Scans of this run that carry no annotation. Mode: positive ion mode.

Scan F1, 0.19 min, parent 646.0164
644.0084/100%
464.8807/12%
646.0141/11%
383.3644/9%
512.7992/8%
284.0315/8%
620.8689/7%
220.9586/7%
644.0673/7%
434.8479/7%
502.8790/7%
371.8321/7%
327.3971/6%
422.3242/6%
535.1493/6%
622.0262/6%
505.9073/6%
448.7827/5%

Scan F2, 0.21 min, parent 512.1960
138.0543/100%
204.0854/42%
365.1031/39%
168.0647/38%
245.0518/37%
263.0612/28%
186.0763/23%
305.0729/16%
126.0546/16%
144.0640/13%
203.0394/10%
139.0593/9%
205.0893/9%
169.0349/9%
246.0515/8%
264.0623/7%
366.1367/6%
286.0736/6%

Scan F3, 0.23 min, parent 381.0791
381.0791/100%
97.0252/2%
203.0526/2%

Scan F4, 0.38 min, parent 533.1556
362.0956/100%
272.0644/55%
353.0915/44%
191.0379/42%
263.0601/32%
281.0706/29%
200.0444/21%
182.0327/19%
344.0856/14%
321.0484/14%
279.0395/12%
261.0262/10%
354.0931/7%
381.0701/6%
242.0592/6%
363.1013/5%
363.0612/5%
323.0813/5%

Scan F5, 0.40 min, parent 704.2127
365.1053/100%
362.0970/28%
163.0600/10%
366.1088/6%
353.0923/5%
325.1142/4%
145.0487/3%
363.0999/3%

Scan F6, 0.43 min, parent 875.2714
362.0967/100%
533.1542/12%
363.0998/9%
533.6579/5%
353.0923/4%
364.0930/3%

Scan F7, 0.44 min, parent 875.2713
362.0966/100%
533.1541/11%
363.0995/9%
533.6559/6%
353.0914/4%

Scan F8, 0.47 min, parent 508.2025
120.0804/100%
166.0863/66%
365.1073/19%
149.0612/9%
121.0839/8%
138.0542/5%
167.0895/4%
163.0589/4%
103.0532/4%
131.0475/3%
191.0389/3%
279.0417/3%
127.0398/2%
204.0864/2%

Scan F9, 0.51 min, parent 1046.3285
362.0972/100%
533.1548/38%
533.6531/19%
365.1061/17%
363.0980/11%
534.1629/7%
163.0612/6%
325.1113/5%
535.1530/3%
360.1515/2%
343.1224/2%
364.0951/2%

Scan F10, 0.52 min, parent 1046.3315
362.0976/100%
533.1541/45%
365.1055/18%
533.6575/14%
363.0991/8%
534.1555/7%
325.1104/6%
163.0591/5%
343.1232/3%
364.0921/2%

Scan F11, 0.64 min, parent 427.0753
279.0410/100%
261.0281/61%
237.0275/19%
219.0143/17%
213.0080/16%
185.0143/14%
170.9996/13%
280.0408/12%
201.0105/11%
98.9792/11%
203.0212/10%
68.9668/10%
165.0060/9%
195.0037/9%
262.0272/8%
297.0486/8%
189.0074/8%
186.0751/7%

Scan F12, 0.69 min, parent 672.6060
362.0960/100%
353.0937/59%
272.0646/29%
263.0659/29%
281.0666/28%
321.0502/22%
261.0286/20%
279.0442/14%
200.0421/11%
363.1014/10%
191.0381/9%
161.0372/7%
344.0950/7%
622.0306/7%
366.1081/7%
355.0895/7%
351.9857/7%
363.0689/7%

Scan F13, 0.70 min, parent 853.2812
511.1640/100%
512.1633/34%
204.0878/27%
365.1036/16%
366.1417/12%
362.0950/7%
168.0651/7%
186.0745/7%
508.1462/6%
633.0727/6%
490.0542/5%
283.1282/5%
435.1223/5%
436.1169/4%
467.0967/4%
127.0385/4%
446.0300/4%
511.2595/4%

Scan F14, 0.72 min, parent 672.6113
362.0977/100%
353.0889/73%
272.0662/50%
263.0621/31%
281.0720/29%
200.0418/23%
321.0505/21%
363.0970/21%
622.0408/18%
344.0876/17%
279.0337/17%
381.0724/15%
483.1021/14%
354.0832/11%
312.9882/10%
410.9791/9%
212.0390/9%
201.0105/8%

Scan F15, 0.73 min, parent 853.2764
511.1640/100%
204.0850/21%
365.1075/17%
366.1400/16%
512.1722/14%
366.1127/10%
508.1485/10%
362.0918/9%
186.0734/9%
604.0710/5%
367.1342/5%
570.1118/5%
691.4200/5%
636.0471/5%
147.0631/4%
263.0656/4%
138.0538/4%
163.0559/4%

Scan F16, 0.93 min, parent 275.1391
245.0812/100%
227.0709/91%
209.0615/43%
190.0856/35%
178.0388/25%
199.0919/23%
126.0932/18%
142.0184/14%
160.0334/12%
228.0735/12%
220.0838/11%
246.0838/11%
170.0715/10%
263.0943/10%
124.0054/10%
186.0576/9%
132.0490/9%
214.0388/9%

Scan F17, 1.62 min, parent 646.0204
644.0121/100%
468.9236/10%
404.9668/7%
400.9563/7%
219.0096/6%
622.0344/6%
462.8973/6%
538.4690/6%
115.0356/6%
509.8987/5%
377.1423/5%

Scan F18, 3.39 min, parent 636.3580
420.2331/100%
448.2306/66%
110.0709/65%
183.1472/61%
209.0910/53%
363.2044/53%
627.3569/43%
294.1811/39%
588.3515/35%
627.8527/35%
393.2098/29%
560.3075/29%
365.2176/28%
334.1864/27%
420.7332/27%
252.1110/27%
379.1711/26%
525.2985/25%

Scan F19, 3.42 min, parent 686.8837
230.1128/100%
183.1490/49%
365.2055/48%
195.0757/38%
572.3294/38%
119.0815/36%
448.2303/32%
211.1449/31%
282.1825/29%
252.1098/24%
413.7334/23%
379.1720/22%
519.2703/19%
456.2781/18%
202.1175/17%
572.8282/16%
414.2294/15%
615.3599/14%

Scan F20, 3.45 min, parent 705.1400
229.1535/100%
644.0110/21%
230.1575/19%
157.1098/11%
656.3295/10%
239.1644/9%
683.8467/8%
645.0226/8%
692.3900/7%
692.7130/7%
405.6906/7%
112.0855/7%
217.0898/6%
567.7917/6%
314.1422/6%
533.2534/6%
367.2677/6%
468.2283/5%

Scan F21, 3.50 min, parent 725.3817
229.1549/100%
183.1518/28%
431.2871/9%
230.1572/8%
692.3832/8%
692.7222/7%
644.0162/7%
185.0566/7%
649.7171/7%
339.2369/7%
588.6714/6%
129.1039/6%
297.1005/6%
716.0671/6%
156.0844/5%
194.9887/5%
588.0110/5%
579.6611/5%

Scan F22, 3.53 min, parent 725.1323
229.1554/100%
183.1487/11%
588.3375/8%
622.0245/8%
715.3886/7%
431.2994/6%
286.1051/6%
482.7807/6%
649.7053/6%
715.7164/5%
267.9368/5%
570.0255/5%
113.0694/5%
554.3090/5%
692.7471/5%
167.1570/5%
113.0886/4%
230.1581/4%

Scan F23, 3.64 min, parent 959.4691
286.1732/100%
183.1502/15%
211.1436/11%
287.1805/9%
887.6873/9%
830.1393/9%
729.3443/6%
174.1356/6%
360.1904/6%
804.8902/6%
887.9283/6%
868.4394/5%
783.7090/5%
385.2678/5%
858.8657/5%
321.2373/5%
680.3131/5%
838.9863/5%

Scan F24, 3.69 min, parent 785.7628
226.1172/100%
169.1331/51%
227.1027/38%
197.1268/38%
198.1240/37%
226.1552/30%
649.6747/26%
714.7081/26%
213.1554/26%
310.2119/24%
283.1313/23%
185.1671/23%
649.3413/22%
137.0834/20%
715.3865/19%
511.7785/16%
199.1074/16%
715.0464/16%

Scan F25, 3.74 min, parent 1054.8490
228.1707/100%
183.1501/36%
211.1422/32%
812.3577/13%
229.1767/12%
978.7822/9%
1051.0947/7%
813.0510/7%
846.3773/7%
1051.3226/7%
173.0896/7%
184.1575/6%
659.7239/6%
327.2349/6%
869.0555/6%
902.0772/6%
296.2010/6%
940.4393/5%

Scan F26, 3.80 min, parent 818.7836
199.1433/100%
226.1173/73%
171.1484/49%
169.1333/28%
312.2262/27%
197.1269/26%
198.1239/21%
211.1429/20%
649.3377/19%
752.4033/17%
200.1478/16%
740.4224/16%
227.1101/15%
752.7391/15%
715.0480/13%
649.6666/13%
310.2141/13%
422.2354/12%

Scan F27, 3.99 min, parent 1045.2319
372.1498/100%
243.1082/84%
485.2389/67%
784.9474/55%
785.4507/43%
426.2375/42%
448.2344/39%
197.1286/38%
645.3358/36%
862.4901/34%
782.9094/34%
169.1341/32%
205.1162/32%
132.0766/31%
933.5219/31%
298.1780/31%
572.8277/30%
470.2659/29%

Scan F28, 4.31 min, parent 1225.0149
313.1872/100%
1225.0179/70%
426.2725/59%
200.1028/47%
1143.6422/39%
409.2404/31%
862.4818/24%
539.3561/22%
1144.6552/19%
785.4412/19%
182.0915/19%
1052.0784/18%
1218.6868/18%
522.3327/17%
285.1927/17%
448.2299/16%
427.2742/16%
1219.0138/15%

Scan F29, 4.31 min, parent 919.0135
313.1879/100%
280.1634/83%
200.1023/70%
205.1201/58%
862.4838/48%
426.2703/46%
729.4031/44%
426.2354/44%
298.1766/43%
183.1494/40%
413.7276/36%
169.1366/34%
252.1087/34%
211.1469/33%
572.8251/31%
409.2418/29%
464.2235/29%
110.0722/29%

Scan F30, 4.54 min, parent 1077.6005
862.4795/100%
572.3278/70%
169.1315/63%
197.1292/56%
448.2262/53%
572.8303/53%
426.2337/47%
211.1424/47%
784.9375/45%
280.1653/44%
415.2531/41%
413.7328/40%
833.4623/39%
666.3616/39%
230.1147/38%
1059.6256/36%
365.2022/36%
934.5119/36%

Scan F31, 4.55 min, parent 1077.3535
426.2331/100%
572.3325/94%
205.1181/87%
280.1651/73%
862.4713/68%
729.4029/67%
438.2430/61%
298.1754/60%
197.1260/60%
211.1455/56%
169.1328/55%
572.8326/54%
417.2332/54%
282.1809/52%
183.1485/51%
417.7337/48%
946.5479/46%
474.2772/46%

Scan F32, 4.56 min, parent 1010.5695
325.1866/100%
572.3257/99%
280.1652/96%
197.1287/92%
622.3891/89%
205.1178/80%
862.4839/75%
572.8298/74%
426.2339/73%
396.2261/67%
169.1326/61%
448.2296/54%
509.3041/50%
183.1488/46%
143.1172/44%
136.0767/43%
729.4022/43%
298.1784/38%

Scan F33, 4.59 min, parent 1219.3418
409.2475/100%
522.3331/51%
1143.6492/48%
784.9473/42%
426.2337/41%
1144.6495/35%
381.2496/33%
1006.5585/29%
862.4648/28%
893.4768/26%
410.2427/21%
785.4388/20%
785.9373/20%
205.1185/20%
1119.6389/19%
636.3676/18%
298.1761/18%
296.1645/18%

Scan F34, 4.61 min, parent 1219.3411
409.2448/100%
1143.6511/63%
381.2479/55%
764.4308/37%
197.1277/34%
426.2340/33%
1144.6727/30%
1006.5511/30%
863.4766/29%
785.9493/29%
784.9324/26%
893.4708/26%
636.3661/26%
862.4885/25%
522.3309/23%
408.2277/22%
410.2422/21%
1154.6250/21%

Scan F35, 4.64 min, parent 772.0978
229.1536/100%
226.1204/39%
110.0716/32%
183.1488/27%
230.1581/22%
339.2069/20%
263.0999/14%
226.1568/14%
601.3024/12%
116.0708/11%
235.1073/11%
120.0829/11%
198.1209/11%
223.1551/11%
129.0999/9%
197.1288/8%
169.1305/8%
685.0753/8%

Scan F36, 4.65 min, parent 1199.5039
1143.6516/100%
1144.6542/64%
323.1705/58%
862.4747/54%
205.1193/53%
226.1188/52%
169.1352/46%
572.3317/46%
889.5186/45%
280.1687/44%
785.4443/43%
354.1814/43%
282.1802/41%
426.2339/39%
784.9489/37%
157.1320/36%
572.8307/35%
185.1274/31%

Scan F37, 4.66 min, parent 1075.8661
215.1395/100%
378.2039/24%
310.2116/20%
211.1441/18%
183.1479/15%
226.1168/14%
453.2484/13%
136.0745/12%
213.1588/12%
552.3090/10%
354.1839/10%
216.1413/10%
197.1273/8%
311.2133/8%
740.3739/8%
379.2127/7%
356.1919/6%
185.1640/5%

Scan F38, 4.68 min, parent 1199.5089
1143.6501/100%
1144.6621/76%
426.2368/64%
280.1634/62%
226.1196/59%
354.1787/55%
862.4730/51%
323.1735/50%
230.1140/41%
169.1335/38%
572.3303/37%
205.1183/34%
453.2396/32%
785.4454/32%
863.4893/31%
507.2928/31%
889.5267/31%
729.4044/31%

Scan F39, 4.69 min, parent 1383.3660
1143.6495/100%
572.3270/60%
862.4754/58%
1144.6525/57%
784.9428/57%
354.1776/52%
552.3148/50%
226.1186/44%
785.4453/44%
426.2365/40%
453.2490/38%
411.2039/38%
572.8274/33%
863.4821/31%
510.2705/31%
429.2126/31%
169.1327/29%
280.1690/26%

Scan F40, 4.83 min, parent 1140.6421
226.1193/100%
511.2870/48%
624.3688/45%
1051.5940/44%
183.1493/41%
323.1726/39%
354.1787/33%
355.2367/32%
327.1648/31%
436.2527/31%
426.2318/25%
862.4788/23%
169.1323/23%
211.1437/22%
453.2437/21%
1052.5991/21%
598.3026/20%
448.2271/20%

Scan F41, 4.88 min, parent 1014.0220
226.1179/100%
323.1693/50%
183.1488/49%
211.1421/39%
511.2865/35%
624.3670/33%
436.2518/32%
169.1315/28%
327.1634/25%
355.2418/23%
889.5214/22%
354.1805/21%
227.1745/19%
227.1239/18%
197.1259/18%
198.1262/17%
697.3658/16%
115.0865/16%

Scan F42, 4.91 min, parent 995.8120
226.1175/100%
211.1411/39%
458.2567/30%
598.2981/26%
199.1434/23%
624.3640/22%
436.2566/21%
183.1479/21%
198.1223/21%
354.1749/18%
341.1432/18%
226.1568/17%
327.1655/16%
197.1344/15%
243.1474/14%
171.1536/13%
312.2258/13%
396.2248/13%

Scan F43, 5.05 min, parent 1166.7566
226.1178/100%
436.2548/41%
211.1449/39%
183.1494/35%
323.1692/26%
511.2828/23%
624.3713/22%
1059.6139/21%
470.2422/21%
598.2969/19%
640.3781/18%
408.2580/16%
327.1668/15%
1144.6481/14%
453.2438/13%
354.1771/13%
1143.6484/13%
440.2523/12%

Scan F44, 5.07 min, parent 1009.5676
226.1178/100%
183.1482/43%
211.1436/40%
198.1223/30%
323.1722/23%
436.2563/21%
339.1997/18%
354.1736/18%
245.1270/16%
624.3685/16%
327.1667/15%
227.1183/14%
507.2238/14%
598.2995/12%
115.0856/12%
226.1505/11%
309.1545/11%
470.2432/11%

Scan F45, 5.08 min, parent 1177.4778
226.1191/100%
341.1812/37%
436.2549/31%
183.1494/26%
211.1449/26%
136.0764/22%
511.2897/20%
1173.9979/16%
624.3718/14%
129.1015/14%
327.1630/14%
198.1210/13%
339.2039/12%
697.3688/12%
1059.6106/12%
268.1635/12%
203.1201/11%
323.1738/11%

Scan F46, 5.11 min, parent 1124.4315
226.1186/100%
436.2505/56%
183.1488/49%
211.1447/47%
511.2868/35%
598.2956/32%
198.1225/28%
245.1300/26%
323.1706/23%
507.2210/22%
215.1416/22%
342.1824/21%
707.4057/20%
624.3676/19%
226.1584/19%
470.2516/18%
697.3777/18%
339.1964/18%

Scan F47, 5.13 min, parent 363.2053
237.0997/100%
219.0894/18%
255.1108/14%
238.1024/8%
201.0802/8%
183.0673/5%
260.1142/3%

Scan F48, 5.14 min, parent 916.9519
226.1168/100%
211.1440/46%
183.1468/42%
354.1746/30%
624.3718/25%
511.2874/24%
323.1713/23%
227.1193/18%
697.3683/18%
436.2514/18%
115.0855/17%
640.3650/17%
198.1224/16%
453.2455/15%
226.1545/15%
470.2418/14%
598.3016/14%
129.1010/14%

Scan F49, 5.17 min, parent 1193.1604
226.1169/100%
436.2583/93%
211.1439/54%
399.2237/48%
381.2127/43%
323.1725/40%
458.2626/36%
183.1494/33%
286.1404/31%
268.1262/30%
511.2843/29%
453.2422/27%
598.2979/25%
624.3710/24%
227.1183/23%
440.2486/23%
339.2001/23%
1060.5919/23%

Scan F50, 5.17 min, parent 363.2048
237.1007/100%
219.0914/33%
183.0681/17%
255.1166/11%
238.1015/9%
201.0758/7%
217.0069/7%
239.1067/6%
98.9749/4%
247.0827/4%
257.0670/4%
321.2222/4%
283.1334/4%
151.0130/3%
118.9925/3%
218.0157/3%
323.0516/3%
221.1203/3%

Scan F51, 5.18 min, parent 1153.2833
226.1176/100%
211.1421/32%
203.1217/32%
183.1485/31%
436.2543/31%
155.1161/26%
323.1732/21%
624.3770/20%
339.2011/19%
169.1333/19%
197.1265/19%
354.1756/18%
198.1269/18%
327.1647/18%
282.1801/18%
511.2849/15%
470.2463/15%
598.2998/15%

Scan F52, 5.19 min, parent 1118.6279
226.1185/100%
183.1485/27%
198.1242/24%
211.1430/22%
410.2454/18%
115.0880/17%
598.3074/16%
323.1710/15%
436.2557/14%
454.2395/12%
268.1641/12%
578.3095/12%
226.1544/11%
570.2919/11%
488.2919/11%
169.0942/10%
354.1695/10%
584.8101/10%

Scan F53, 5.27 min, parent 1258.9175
226.1186/100%
183.1489/60%
436.2515/50%
268.1644/47%
211.1444/40%
198.1259/36%
323.1760/30%
480.3121/30%
511.2825/29%
776.4599/27%
1059.6235/25%
410.2407/23%
624.3658/22%
572.3295/22%
197.1277/22%
327.1603/21%
324.2266/21%
227.1735/20%

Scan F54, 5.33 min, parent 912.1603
226.1176/100%
211.1423/49%
217.1349/28%
169.1344/28%
354.1753/27%
183.1474/24%
198.1264/20%
453.2450/20%
323.1710/17%
729.3998/17%
604.8334/16%
110.0703/16%
340.1852/16%
342.1833/15%
862.4674/15%
344.1953/15%
245.1288/13%
268.1730/12%

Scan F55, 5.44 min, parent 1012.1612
226.1172/100%
183.1493/37%
211.1432/34%
436.2544/24%
624.3704/23%
323.1715/22%
169.1345/19%
327.1745/19%
282.1779/19%
410.2420/19%
227.1228/18%
197.1249/16%
453.2402/14%
136.0753/14%
367.2318/14%
365.2209/13%
549.3279/13%
169.0981/13%

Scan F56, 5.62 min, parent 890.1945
269.1710/100%
644.0102/81%
645.0130/13%
226.1149/12%
270.1768/10%
199.1057/7%
387.0326/7%
784.2375/7%
609.0870/6%
233.1356/6%
339.2075/6%
631.9880/6%
340.1924/6%
379.1193/6%
753.1496/6%
183.1468/6%
243.1020/5%
329.1765/5%

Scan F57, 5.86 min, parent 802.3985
337.2727/100%
220.0370/35%
338.2791/25%
556.3012/8%
268.0617/6%
263.2312/6%
286.0696/6%
604.3282/5%
97.0355/5%
802.3980/5%
295.1805/4%
680.1100/4%
250.0460/4%
120.0815/3%
250.0702/3%
766.3838/3%
703.9237/3%
273.0295/3%

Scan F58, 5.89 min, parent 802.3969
337.2730/100%
220.0369/33%
338.2770/29%
556.2928/10%
250.0487/10%
152.0674/7%
445.2435/6%
586.3097/6%
784.3672/5%
263.2403/5%
466.1499/5%
706.9965/5%
81.0718/5%
476.0854/4%
506.2151/4%
184.0729/4%
437.1924/4%
488.0559/4%

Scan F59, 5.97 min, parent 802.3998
337.2731/100%
556.3024/98%
557.3097/50%
338.2732/22%
220.0376/22%
538.2934/20%
539.3002/18%
294.0716/17%
152.0701/15%
604.3234/14%
122.0597/12%
170.0800/11%
184.0758/10%
140.0692/10%
412.0471/10%
172.0999/9%
586.3109/8%
397.2325/8%

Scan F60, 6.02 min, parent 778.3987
313.2754/100%
220.0377/32%
314.2761/23%
652.9975/8%
430.1140/8%
532.3045/8%
188.1105/7%
350.1432/6%
533.2983/6%
649.0925/5%
642.6656/5%
507.3284/5%
518.4792/5%
93.0630/5%
742.0640/5%
250.0478/5%
153.0678/5%
531.5181/5%

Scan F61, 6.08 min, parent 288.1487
265.1332/100%
247.1211/64%
229.1154/25%
211.1007/23%
283.1450/17%
266.1322/15%
248.1216/14%
230.1138/8%
252.1231/6%
205.0545/6%
156.1434/5%
212.1180/5%
168.9785/5%
141.0246/5%
150.9609/4%
233.1051/4%
265.1978/4%
288.1481/4%

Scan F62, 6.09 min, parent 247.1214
247.1238/100%
211.1014/36%
229.1132/23%
188.9352/9%
212.1061/8%
156.0941/8%
161.0178/8%
181.0167/7%
146.9921/7%
124.0884/7%
168.0688/7%
194.0950/7%
189.0425/6%

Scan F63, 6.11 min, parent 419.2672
265.1322/100%
247.1217/69%
229.1103/20%
211.0995/12%
283.1448/11%
248.1240/7%
266.1339/7%
419.2646/4%
401.2565/3%
249.1301/2%

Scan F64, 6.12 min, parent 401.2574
265.1317/100%
247.1218/52%
229.1109/23%
211.1020/11%
283.1432/11%
266.1332/9%
248.1290/7%
249.1533/4%
247.0841/2%

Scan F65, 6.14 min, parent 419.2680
265.1335/100%
247.1214/77%
229.1110/22%
266.1366/12%
283.1425/12%
211.1013/11%
248.1261/6%
284.1463/3%
270.1367/2%
228.9844/2%
419.2685/2%
230.1149/2%

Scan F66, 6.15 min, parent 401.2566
265.1349/100%
247.1226/39%
266.1345/23%
229.1098/15%
283.1415/14%
212.1055/11%
163.0249/7%
247.0817/7%
248.1324/7%
187.9866/6%
249.1577/6%
393.9632/5%
285.1421/5%
198.9869/4%
153.0011/4%
263.8789/4%
171.0130/4%
379.2016/4%

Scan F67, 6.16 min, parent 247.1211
247.1221/100%
211.1022/27%
218.8904/21%
131.0011/19%
230.1314/18%
229.1097/17%
224.9862/14%
105.0321/13%
205.0357/13%
137.0271/12%
195.1251/12%
212.1109/12%

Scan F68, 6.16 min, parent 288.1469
265.1335/100%
247.1226/65%
211.0994/21%
229.1129/15%
283.1409/14%
266.1333/13%
208.9747/10%
84.9609/6%
180.0821/6%
191.0278/6%
89.9401/6%
269.1306/6%
272.1847/5%
247.0821/5%
216.0049/5%
197.0131/5%
153.0169/5%

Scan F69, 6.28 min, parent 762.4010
516.3066/100%
517.3043/37%
152.0723/23%
546.3177/19%
276.0625/17%
122.0603/17%
140.0697/11%
438.2926/10%
392.3152/10%
170.0842/9%
266.2821/7%
220.0452/7%
439.3117/6%
498.3069/6%
97.0647/6%
250.0492/5%
547.3083/5%
386.1242/5%

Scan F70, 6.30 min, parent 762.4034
516.3062/100%
220.0355/16%
546.3091/16%
276.0638/16%
184.0753/15%
517.3134/13%
152.0717/12%
170.0801/10%
528.3159/10%
122.0613/10%
438.2930/8%
547.3268/8%
123.0652/7%
124.9960/6%
564.3252/6%
109.0239/6%
534.9999/5%
188.0845/5%

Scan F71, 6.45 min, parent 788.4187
542.3254/100%
543.3304/25%
220.0379/25%
276.0638/24%
184.0758/17%
122.0605/16%
511.3324/13%
572.3301/12%
152.0700/10%
464.3127/10%
188.0907/10%
512.3388/10%
513.3372/8%
590.3348/7%
605.5615/7%
310.3113/7%
555.2626/7%
544.3303/7%

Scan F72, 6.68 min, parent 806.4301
341.3051/100%
560.3330/81%
561.3406/34%
542.3218/20%
342.3095/19%
152.0712/17%
590.3465/16%
220.0369/16%
188.0907/12%
134.0580/11%
806.4344/11%
294.0725/10%
608.3637/9%
140.0704/9%
562.3412/8%
543.3266/8%
206.1063/8%
591.3497/7%

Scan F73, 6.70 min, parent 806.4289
341.3043/100%
560.3332/64%
561.3392/30%
342.3075/22%
220.0368/17%
542.3259/16%
590.3448/15%
152.0692/10%
608.3514/9%
140.0698/7%
188.0951/7%
591.3453/7%
543.3342/6%
250.0465/6%
206.0993/5%
572.3357/5%
294.0703/5%
770.4097/5%

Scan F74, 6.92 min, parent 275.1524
275.1526/100%
257.1421/19%
239.1328/19%
258.1491/4%
240.1319/3%
233.1037/3%
231.0873/3%
165.0482/2%
254.1960/2%
203.0560/2%
157.0525/2%
273.1685/2%
141.1264/1%
195.0907/1%
259.1940/1%
220.0278/1%
176.0439/1%
163.0308/1%

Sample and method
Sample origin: Homo sapiens
MS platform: maXis
Extract: methanol-water (4:1)
Material: breast milk
Clinical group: healthy
Method: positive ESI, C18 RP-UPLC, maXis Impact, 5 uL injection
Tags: breast milk, GNPS, SEED CMI
Repository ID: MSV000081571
